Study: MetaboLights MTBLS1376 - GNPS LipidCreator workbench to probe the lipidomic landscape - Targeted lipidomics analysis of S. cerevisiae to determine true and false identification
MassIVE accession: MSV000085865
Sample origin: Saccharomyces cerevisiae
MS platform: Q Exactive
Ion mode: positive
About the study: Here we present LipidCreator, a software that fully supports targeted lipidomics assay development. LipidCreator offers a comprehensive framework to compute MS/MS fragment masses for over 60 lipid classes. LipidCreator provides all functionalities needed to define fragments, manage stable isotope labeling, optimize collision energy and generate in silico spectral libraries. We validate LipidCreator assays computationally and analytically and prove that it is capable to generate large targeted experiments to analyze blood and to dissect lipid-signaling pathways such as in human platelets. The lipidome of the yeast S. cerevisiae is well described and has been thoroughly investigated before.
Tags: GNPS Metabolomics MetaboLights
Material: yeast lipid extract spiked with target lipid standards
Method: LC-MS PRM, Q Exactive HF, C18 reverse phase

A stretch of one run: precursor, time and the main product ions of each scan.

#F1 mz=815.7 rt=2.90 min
708.8 6
303.5 12
212.0 28
212.0 100
173.6 6
171.5 5
170.4 5
161.4 5
150.9 5
111.4 5
99.4 5
82.9 4
81.7 4
78.2 5
68.7 5
65.9 5
60.7 5

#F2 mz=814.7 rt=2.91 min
789.5 5
789.4 6
303.5 19
300.4 4
299.7 4
225.4 4
211.7 100
211.7 28
194.3 4
160.2 3
145.9 3
127.4 3
118.4 4
99.5 4
85.1 5
78.7 4
77.4 4
70.0 5
64.9 4

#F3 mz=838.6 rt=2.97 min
749.8 5
709.0 5
619.3 5
561.8 5
471.1 5
303.5 21
268.3 5
212.0 100
212.0 38
108.7 6
68.6 5
65.8 5
65.8 7
65.6 4
63.2 5
60.8 5
60.8 6

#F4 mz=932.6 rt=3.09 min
693.0 6
638.7 7
482.4 6
435.1 6
409.0 6
387.2 5
375.9 5
303.5 14
225.3 5
212.0 100
212.0 52
140.8 5
95.4 5
66.0 5
65.9 6
65.9 7

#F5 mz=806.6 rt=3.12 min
512.8 8
468.8 3
414.8 13
355.3 3
328.3 3
266.4 3
224.8 3
218.9 12
212.0 100
209.6 3
187.0 3
184.6 4
177.1 4
170.7 4
169.0 3
164.8 4
160.3 4
154.5 3
149.3 3
127.8 3
122.6 3
121.3 3
119.5 3
116.8 4
80.1 4
75.0 3
73.9 3
66.4 3
65.9 4
65.7 3
65.1 3
60.6 3

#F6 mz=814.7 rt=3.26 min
780.9 6
666.4 8
447.9 6
433.8 6
334.8 6
303.5 20
253.3 6
248.7 6
225.9 7
211.7 100
211.7 96
207.7 6
178.0 7
162.2 7
161.9 8
156.3 6
121.5 7
118.1 7
102.5 6
92.9 6
71.1 7
66.8 5
65.5 6
65.5 7
65.4 6
57.5 6

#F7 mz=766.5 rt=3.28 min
755.5 7
671.5 6
560.6 7
481.3 7
424.3 7
407.0 6
388.6 7
303.5 14
212.0 60
212.0 100
184.6 6
184.1 8
175.0 6
166.1 6
152.6 7
117.0 6
91.0 6
77.6 6
73.4 6
71.6 6
71.5 5
65.9 6
59.8 5
58.5 7
58.5 6
58.5 6
58.4 6
57.8 5
57.0 6
54.9 5
53.9 7

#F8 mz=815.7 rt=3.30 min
745.8 4
685.8 4
648.6 4
517.9 4
516.2 4
472.1 4
364.4 3
361.7 4
354.9 4
337.0 4
330.7 4
326.4 4
303.5 18
253.5 4
245.7 4
237.3 4
212.0 100
212.0 18
180.1 4
163.1 4
130.5 4
126.7 4
124.9 4
90.9 4
90.5 4
68.7 4
68.6 4
66.0 4
66.0 5
65.9 4
63.2 4

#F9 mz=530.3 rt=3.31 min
530.4 8
530.3 7
459.2 15
403.7 4
359.2 9
345.5 4
325.0 4
323.7 4
303.5 17
212.0 100
208.2 4
188.1 4
177.1 4
164.9 3
125.9 3
125.1 4
95.1 4
80.1 4
74.8 3
73.0 5
71.5 4
66.9 4
65.7 4
64.6 4
58.5 4

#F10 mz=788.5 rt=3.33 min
649.2 5
394.4 5
332.7 4
331.8 5
303.5 18
228.7 5
212.0 25
212.0 100
161.5 4
160.0 5
153.0 4
152.0 4
121.6 4
119.3 4
118.1 5
68.8 5
66.3 5
65.8 5
58.5 4
58.5 4
58.5 4

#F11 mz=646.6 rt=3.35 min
412.1 6
303.5 23
251.7 5
215.0 5
212.0 100
212.0 59
164.4 6
115.4 6
78.1 5
74.9 5
71.5 5
60.8 7
58.5 5
58.5 5
56.7 5

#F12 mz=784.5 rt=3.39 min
784.5 5
767.8 5
757.6 5
599.0 5
476.6 5
462.0 5
392.8 54
303.5 17
214.2 6
212.0 37
212.0 100
204.1 5
202.5 5
199.4 6
184.1 5
175.3 5
174.9 5
171.2 5
161.4 5
124.9 5
111.9 5
106.2 6
97.6 4
95.2 5
92.2 5
78.2 5
56.2 4

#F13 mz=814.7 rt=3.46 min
728.7 7
688.5 9
625.9 7
548.1 8
381.9 7
334.4 7
322.7 6
319.9 7
303.5 29
258.3 6
254.2 7
233.9 7
211.7 100
211.7 92
179.8 6
168.1 6
152.5 7
141.2 6
135.9 6
110.8 6
88.7 6
77.5 6
73.5 6
71.0 8
70.8 6
65.3 5
65.1 6
63.3 5
61.7 7

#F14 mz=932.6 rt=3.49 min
816.6 4
638.7 5
611.4 4
540.8 5
494.0 4
396.7 4
383.2 4
303.5 11
275.3 4
238.0 4
212.0 19
212.0 100
211.9 4
174.7 4
126.1 4
125.8 4
104.0 4
94.7 4
85.7 3
82.7 4
69.5 3
66.0 4
66.0 4
65.9 6

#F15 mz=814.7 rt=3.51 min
706.4 4
578.8 5
543.0 4
509.4 4
334.7 4
303.5 17
241.2 3
224.1 4
211.7 100
211.7 19
182.4 4
131.8 4
106.0 3
100.4 4
88.7 4
81.2 4
70.9 3
68.3 4
65.1 3
58.0 3

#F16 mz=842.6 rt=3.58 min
753.0 6
641.0 6
616.2 6
548.6 6
529.5 6
519.7 6
437.2 7
434.6 6
300.6 6
212.0 80
212.0 100
211.9 42
211.9 27
199.2 6
192.3 6
153.1 7
148.4 6
140.0 6
119.9 5
87.9 6
74.8 6
71.7 5
71.6 6
71.3 6
69.5 6
68.8 6
68.7 5
65.9 6
59.8 6
59.0 6

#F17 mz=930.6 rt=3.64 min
780.7 5
560.1 5
538.6 5
330.4 4
303.5 21
230.9 5
212.0 27
212.0 100
212.0 28
211.9 26
203.6 4
198.3 5
186.1 5
123.1 4
98.8 5
89.7 4
81.8 5
68.6 5
65.9 5

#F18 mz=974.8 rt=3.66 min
789.3 5
612.4 6
400.5 6
386.8 5
372.7 5
331.7 5
303.5 11
299.8 6
212.0 67
212.0 100
211.9 30
211.9 9
164.3 6
135.0 5
125.4 5
119.5 5
114.2 5
92.2 5
85.7 5
82.9 5
79.6 5
77.5 5
73.4 5
71.4 4
70.8 4
68.6 5
68.2 6

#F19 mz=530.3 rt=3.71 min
530.4 8
527.7 6
485.3 7
393.4 6
303.5 19
251.6 6
212.0 9
212.0 70
212.0 100
212.0 36
211.9 36
211.9 28
157.1 5
144.0 5
133.1 7
129.2 6
113.7 6
109.7 5
104.1 6
85.6 5
84.0 6
80.8 5
75.0 6
72.1 9
71.4 7
66.0 5
53.3 5

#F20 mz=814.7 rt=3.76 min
747.5 4
320.0 4
303.5 12
282.3 3
248.7 4
211.7 100
211.7 16
167.4 4
147.7 4
139.1 3
125.8 3
77.5 4
74.4 3
74.1 4
65.2 4
63.7 3
62.8 4

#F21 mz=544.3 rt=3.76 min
544.3 87
485.3 100
211.8 34
211.8 26
184.1 9
104.1 98
86.1 8

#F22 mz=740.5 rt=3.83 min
740.4 7
544.3 8
314.6 7
314.0 7
292.8 7
264.0 6
236.3 7
212.0 10
212.0 76
212.0 100
212.0 37
211.9 79
211.9 12
184.1 29
151.0 6
142.5 5
89.7 6
81.4 7
71.6 6
66.3 6
57.4 6
56.3 6
55.8 6
54.3 5
52.1 5

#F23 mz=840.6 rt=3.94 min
650.8 7
609.9 6
561.3 6
497.0 6
438.0 5
371.6 6
298.4 6
278.4 7
264.2 6
212.0 84
212.0 100
211.9 50
211.9 46
201.1 6
185.7 6
176.5 5
153.6 6
138.2 6
136.8 6
124.8 6
114.9 6
114.6 6
111.5 7
108.8 6
91.4 5
78.1 5
71.7 8
66.0 8
62.1 7
61.6 6

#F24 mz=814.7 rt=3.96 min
791.8 5
697.1 4
679.7 5
554.1 5
487.5 5
386.9 5
303.5 10
211.7 100
211.7 46
185.1 4
154.2 5
137.8 4
135.6 4
132.5 4
129.2 4
125.1 4
108.3 4
81.0 4
77.3 5
77.3 4
74.2 5
67.1 4
66.0 4
63.6 5
61.3 5

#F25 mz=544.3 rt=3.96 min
544.3 81
544.3 3
485.3 84
212.0 11
212.0 29
212.0 10
212.0 8
211.9 14
104.1 100
86.1 3

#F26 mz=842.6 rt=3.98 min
726.4 6
449.5 5
396.2 5
303.5 17
301.7 5
264.4 5
231.4 5
231.1 5
212.0 44
212.0 100
212.0 28
212.0 33
211.9 46
211.9 6
157.8 5
133.9 5
133.3 6
120.3 5
109.8 6
104.1 5
94.2 5
93.1 5
81.6 6
78.1 5
75.7 5
71.7 6
69.2 4
67.2 5
65.9 5
65.8 5
63.2 5
63.1 5

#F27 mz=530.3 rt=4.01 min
530.4 5
530.3 6
485.3 12
441.2 11
359.2 6
337.2 11
189.1 40
171.1 23
153.1 6
149.1 16
133.1 100
72.1 23

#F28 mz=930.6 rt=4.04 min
753.6 5
548.1 6
412.8 5
212.0 25
212.0 100
212.0 57
211.9 42
211.9 39
211.9 21
109.2 5
91.2 5
71.5 6
67.0 6

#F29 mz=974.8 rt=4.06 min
592.7 5
484.8 9
423.0 7
405.5 5
389.3 6
327.0 6
320.7 6
303.5 11
284.9 6
224.5 6
212.0 10
212.0 75
212.0 100
211.9 43
211.9 51
211.9 7
185.1 6
180.4 6
153.0 6
151.7 6
134.9 6
114.1 5
106.8 6
93.6 5
92.9 6
87.7 6
71.7 7
71.6 6
68.7 6

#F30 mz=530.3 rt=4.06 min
485.3 16
441.2 5
337.2 12
189.1 39
171.1 24
153.1 6
149.1 16
147.1 4
133.1 100
72.1 10

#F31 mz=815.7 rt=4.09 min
736.6 7
462.1 7
357.4 6
303.5 17
237.8 6
220.6 7
214.3 6
212.0 80
212.0 100
211.9 37
211.9 73
208.7 7
201.7 6
193.5 7
189.5 6
182.6 6
140.4 7
136.6 6
128.5 6
128.1 7
119.0 7
93.0 6
91.7 7
90.8 6
81.8 7
78.2 6
77.9 7
68.5 6

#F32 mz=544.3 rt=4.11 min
544.4 6
544.3 97
508.5 4
485.3 93
326.0 4
246.5 4
211.8 100
193.5 3
145.6 4
108.9 4
104.1 98
99.2 4
93.1 3
87.0 3
80.3 4
77.6 3
74.5 3
74.1 4
60.4 3
59.9 3
50.9 4

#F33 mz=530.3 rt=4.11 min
530.3 3
485.3 13
441.2 4
359.2 3
337.2 11
212.0 6
212.0 10
211.9 6
189.1 41
171.1 26
153.1 6
149.1 14
147.1 3
133.1 100
72.1 10

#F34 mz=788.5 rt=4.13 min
609.9 6
540.4 6
408.8 5
404.4 6
351.9 6
267.1 7
264.3 5
260.0 5
238.4 5
225.5 5
212.0 23
212.0 100
212.0 55
211.9 48
211.9 10
207.0 5
201.4 6
183.6 5
143.5 5
84.1 5
83.0 5
76.8 5
74.6 5
71.7 5
68.8 5
63.3 5
58.2 4
57.8 5
56.9 5
56.5 5
55.8 5

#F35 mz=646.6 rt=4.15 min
646.4 29
312.7 6
303.5 20
278.9 5
217.2 5
213.8 5
212.0 90
212.0 66
211.9 34
211.9 9
201.1 5
184.1 100
147.0 5
135.4 5
133.6 4
121.1 5
104.0 6
78.0 4
73.6 5
71.6 5
66.3 5
66.0 5
63.0 5
57.2 5
55.9 5

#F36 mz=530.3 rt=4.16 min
530.4 5
530.3 4
485.3 16
441.2 8
359.2 7
337.2 13
303.5 7
189.1 41
171.1 22
153.1 5
149.1 16
133.1 100
72.1 16

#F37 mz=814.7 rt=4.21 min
496.4 6
303.5 24
235.2 7
221.2 6
212.0 100
212.0 91
203.9 6
152.5 6
136.0 8
75.0 6
69.0 6
68.7 5
66.0 6
65.7 6
65.0 6
60.8 6
58.6 6
58.6 6
58.5 6

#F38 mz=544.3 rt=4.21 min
544.3 96
485.3 97
268.9 6
211.8 88
211.8 100
200.1 8
104.1 90
101.1 7
85.0 6
79.3 7
77.8 6
74.4 7
68.2 7
66.9 6
66.7 6
58.3 7
57.9 5
52.8 6
51.2 6
50.9 6

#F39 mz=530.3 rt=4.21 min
530.4 3
530.3 3
485.3 4
485.3 12
441.2 9
359.2 4
337.2 5
189.1 42
171.1 22
153.1 4
149.1 11
133.1 100
72.1 21

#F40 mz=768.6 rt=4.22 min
712.9 31
712.6 6
647.3 7
474.8 72
394.9 23
376.8 100
373.8 7
358.9 7
306.5 6
303.5 43
298.4 7
290.5 6
260.8 8
232.4 6
184.1 9
181.5 7
174.1 6
118.0 8
77.3 7
54.2 5
